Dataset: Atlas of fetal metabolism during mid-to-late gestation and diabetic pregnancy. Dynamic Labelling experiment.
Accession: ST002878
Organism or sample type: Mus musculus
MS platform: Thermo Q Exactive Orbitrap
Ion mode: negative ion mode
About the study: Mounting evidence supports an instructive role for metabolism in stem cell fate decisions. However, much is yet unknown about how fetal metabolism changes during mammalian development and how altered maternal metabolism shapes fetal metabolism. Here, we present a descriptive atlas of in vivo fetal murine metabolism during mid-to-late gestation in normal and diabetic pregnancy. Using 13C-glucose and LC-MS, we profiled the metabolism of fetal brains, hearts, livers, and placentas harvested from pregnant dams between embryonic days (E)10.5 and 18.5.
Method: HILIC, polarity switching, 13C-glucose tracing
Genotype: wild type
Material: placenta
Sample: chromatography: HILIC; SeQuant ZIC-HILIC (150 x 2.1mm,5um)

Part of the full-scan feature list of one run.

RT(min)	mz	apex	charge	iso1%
0.76	246.897	1.8e5	-	-
1.54	485.281	1.6e7	1	32
1.54	865.500	1.0e6	1	53
1.59	255.232	1.2e8	1	17
1.59	283.263	5.2e7	1	20
1.59	279.232	3.0e7	1	19
1.59	281.248	2.6e7	1	20
1.59	327.232	1.1e7	1	24
1.59	303.232	7.9e6	1	21
1.59	311.168	5.4e6	1	18
1.59	253.216	5.0e6	1	18
1.59	325.183	4.7e6	1	18
1.59	339.199	2.3e6	1	21
1.59	447.133	2.2e6	-	-
1.59	297.152	2.2e6	-	-
1.59	277.216	2.0e6	1	21
1.59	248.079	1.8e6	2	29
1.59	269.248	1.8e6	-	-
1.59	241.216	1.8e6	-	-
1.59	885.547	1.6e6	1	59
1.59	265.147	1.3e6	1	13
1.59	329.248	1.0e6	-	-
1.59	321.173	9.2e5	-	-
1.59	834.526	8.5e5	1	52
1.59	305.247	8.5e5	-	-
1.59	311.295	7.6e5	-	-
1.59	301.216	7.2e5	-	-
1.59	307.263	7.1e5	-	-
1.59	367.357	7.1e5	-	-
1.59	297.279	7.0e5	-	-
1.59	331.263	7.0e5	-	-
1.59	297.242	5.6e5	-	-
1.59	291.124	5.6e5	2	26
1.59	810.527	4.5e5	1	57
1.59	857.515	4.1e5	1	38
1.59	339.326	4.1e5	-	-
1.59	395.388	3.9e5	-	-
1.59	786.527	3.3e5	-	-
1.59	299.258	3.2e5	-	-
1.59	432.220	2.4e5	-	-
1.59	883.532	2.4e5	-	-
1.64	227.201	2.6e8	1	15
1.64	199.169	3.9e6	1	12
1.64	185.153	1.8e6	-	-
1.64	213.185	1.5e6	-	-
1.64	271.227	5.4e5	-	-
1.64	746.511	4.7e5	1	67
1.64	762.505	4.3e5	-	-
1.64	269.211	4.2e5	-	-
1.64	790.537	3.8e5	-	-
1.64	241.071	2.9e5	-	-
1.64	197.153	2.7e5	-	-
1.64	748.523	2.5e5	-	-
1.64	772.524	2.0e5	1	58
1.69	157.122	5.1e6	1	8
1.69	171.138	1.7e6	-	-
1.69	697.289	1.4e6	-	-
1.69	619.287	1.3e6	-	-
1.69	599.318	4.3e5	-	-
1.69	766.537	3.4e5	-	-
1.69	722.510	2.7e5	-	-
1.69	253.144	2.6e5	-	-
1.69	213.149	2.3e5	-	-
1.74	143.106	3.3e6	1	9
1.74	308.295	2.6e6	1	21
1.74	321.043	2.4e6	-	-
1.74	186.112	1.1e6	-	-
1.74	842.553	1.0e6	1	55
1.74	310.310	7.5e5	1	24
1.74	336.327	4.2e5	-	-
1.74	233.153	2.8e5	-	-
1.74	155.106	2.6e5	-	-
1.74	239.059	2.5e5	-	-
1.74	698.555	2.4e5	-	-
1.74	223.028	2.0e5	-	-
1.79	280.264	5.2e8	1	19
1.79	278.248	6.2e7	1	19
1.79	254.248	3.1e7	1	18
1.79	282.279	1.5e7	1	18
1.79	292.227	8.0e6	1	20
1.79	296.259	2.8e6	1	16
1.79	205.159	2.2e6	1	16
1.79	199.006	1.7e6	-	-
1.79	324.254	1.4e6	1	17
1.79	294.243	1.3e6	-	-
1.79	70.066	1.2e6	-	-
1.79	242.175	1.2e6	-	-
1.79	276.233	9.6e5	-	-
1.79	361.201	8.9e5	-	-
1.79	480.308	6.5e5	1	18
1.79	310.238	6.1e5	1	27
1.79	500.277	4.9e5	-	-
1.79	524.276	4.9e5	1	35
1.79	385.177	4.0e5	-	-
1.79	308.260	3.9e5	-	-
1.79	252.233	2.9e5	-	-
1.79	210.149	2.7e5	-	-
1.79	290.213	2.5e5	-	-
1.79	462.298	2.4e5	-	-
1.79	395.243	2.3e5	-	-
